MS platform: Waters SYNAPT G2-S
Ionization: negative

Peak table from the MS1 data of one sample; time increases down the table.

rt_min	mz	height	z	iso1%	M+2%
6.04	861.047	2.5e2	-	-	-
6.04	517.582	2.0e2	-	-	-
6.04	859.038	1.8e2	-	-	-
6.06	469.167	4.2e2	-	-	-
6.06	181.047	3.8e2	-	-	-
6.06	868.097	3.7e2	-	-	-
6.06	414.235	3.1e2	-	-	-
6.06	695.258	2.0e2	-	-	-
6.06	553.299	1.7e2	-	-	-
6.07	320.885	5.3e2	-	-	-
6.07	875.116	3.7e2	-	-	-
6.07	335.134	3.4e2	-	-	-
6.07	1024.482	3.1e2	-	-	-
6.07	159.067	2.8e2	-	-	-
6.07	907.053	2.4e2	-	-	-
6.07	598.852	1.6e2	-	-	-
6.07	897.098	6.1e2	-	-	-
6.07	216.124	3.5e2	-	-	-
6.07	506.589	3.5e2	-	-	-
6.07	164.927	3.4e2	-	-	-
6.07	249.037	2.8e2	-	-	-
6.07	134.866	2.8e2	-	-	-
6.07	368.889	2.7e2	-	-	-
6.07	340.834	2.6e2	-	-	-
6.07	755.387	2.4e2	-	-	-
6.07	175.959	2.0e2	-	-	-
6.08	601.249	4.7e2	-	-	-
6.08	506.134	4.7e2	-	-	-
6.08	403.180	3.4e2	-	-	-
6.08	381.106	2.6e2	-	-	-
6.08	324.864	2.4e2	-	-	-
6.08	295.129	2.1e2	-	-	-
6.08	618.020	1.8e2	-	-	-
6.08	356.081	6.2e2	-	-	-
6.08	334.039	5.6e2	-	-	-
6.08	1032.065	4.8e2	-	-	-
6.08	328.901	3.0e2	-	-	-
6.08	958.064	2.7e2	-	-	-
6.08	416.180	2.5e2	-	-	-
6.08	432.188	1.6e2	-	-	-
